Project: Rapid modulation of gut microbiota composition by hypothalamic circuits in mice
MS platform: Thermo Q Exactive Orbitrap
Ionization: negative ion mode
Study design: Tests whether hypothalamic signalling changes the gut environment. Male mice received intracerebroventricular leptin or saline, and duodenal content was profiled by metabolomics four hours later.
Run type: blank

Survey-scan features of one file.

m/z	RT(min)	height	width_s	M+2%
180.841	31.29	2.5e4	29	-
179.022	31.29	2.2e4	39	-
123.903	31.34	3.5e4	87	-
208.974	31.34	3.2e4	26	-
128.996	31.34	3.0e4	68	-
133.993	31.34	2.1e4	49	-
137.000	31.39	5.7e4	19	-
187.099	31.39	2.8e4	78	-
276.970	31.39	2.5e4	29	-
112.005	31.39	2.2e4	52	-
187.935	31.39	1.9e4	23	-
91.027	31.45	1.5e5	74	-
91.022	31.45	3.7e4	29	-
247.989	31.45	3.0e4	84	-
153.901	31.45	2.8e4	68	-
273.891	31.45	2.6e4	36	-
175.062	31.45	2.6e4	74	-
112.991	31.50	9.6e4	71	-
112.983	31.50	7.6e4	61	-
61.990	31.50	6.4e4	39	-
146.923	31.50	3.4e4	71	-
193.088	31.50	2.7e4	29	-
145.863	31.50	2.6e4	29	-
255.922	31.50	2.3e4	26	-
132.022	31.50	2.2e4	42	-
90.981	31.56	1.7e5	45	-
140.011	31.56	5.3e4	32	-
91.018	31.56	5.2e4	94	-
240.903	31.56	3.4e4	45	-
140.987	31.61	1.0e5	16	-
146.973	31.61	6.9e4	26	-
164.011	31.61	3.1e4	78	-
173.927	31.61	2.5e4	26	-
137.000	31.66	8.0e4	29	-
188.896	31.66	3.5e4	107	-
187.027	31.66	3.1e4	48	-
184.985	31.66	2.9e4	42	-
179.982	31.66	2.8e4	191	-
249.891	31.66	2.5e4	42	-
183.010	31.66	2.3e4	23	-
121.042	31.72	3.2e4	36	-
134.977	31.72	3.1e4	42	-
332.916	31.72	3.0e4	126	-
291.899	31.72	2.8e4	36	-
94.012	31.72	2.5e4	55	-
142.925	31.72	2.5e4	52	-
213.000	31.72	2.5e4	16	-
125.000	31.77	6.0e4	39	-
61.990	31.83	7.4e4	71	-
146.973	31.83	6.4e4	39	-
200.032	31.83	3.7e4	52	-
258.943	31.83	3.1e4	26	-
115.016	31.83	3.1e4	81	-
145.996	31.83	1.9e4	39	-
191.108	31.88	2.5e4	29	-
69.999	31.88	1.9e4	29	-
98.940	31.93	4.2e4	23	-
183.018	31.93	2.6e4	49	-
222.896	31.99	3.2e4	84	-
209.834	31.99	2.7e4	113	-
140.987	32.04	1.2e5	29	-
129.032	32.04	4.2e4	16	-
263.891	32.04	3.8e4	100	-
247.989	32.04	2.8e4	26	-
181.900	32.04	2.6e4	19	-
112.983	32.10	8.8e4	29	-
146.961	32.10	6.6e4	16	-
149.989	32.10	4.5e4	36	-
112.992	32.10	4.4e4	42	-
229.016	32.10	3.9e4	32	-
155.011	32.10	3.5e4	62	-
179.022	32.10	3.2e4	23	-
130.042	32.10	2.4e4	52	-
170.978	32.10	2.4e4	16	-
358.938	32.10	2.4e4	29	-
176.844	32.10	2.4e4	52	-
108.937	32.10	2.3e4	42	-
191.860	32.15	5.2e4	39	-
146.022	32.15	2.3e4	26	-
248.886	32.15	1.9e4	19	-
350.126	32.21	3.4e4	136	-
132.901	32.21	2.5e4	29	-
152.011	32.21	2.2e4	16	-
165.043	32.21	2.1e4	32	-
90.985	32.26	2.7e4	42	-
187.099	32.26	2.4e4	29	-
137.000	32.31	6.7e4	32	-
182.973	32.37	6.1e4	26	-
181.038	32.37	2.7e4	49	-
99.963	32.42	3.3e4	26	-
419.011	32.42	1.9e4	36	-
186.043	32.47	3.3e4	19	-
119.026	32.47	2.3e4	36	-
265.877	32.53	2.5e4	52	-
267.021	32.64	2.6e4	65	-
175.026	32.64	1.9e4	13	-
328.988	32.69	2.3e4	23	-
286.883	32.74	3.0e4	23	-
90.991	32.74	2.7e4	42	-
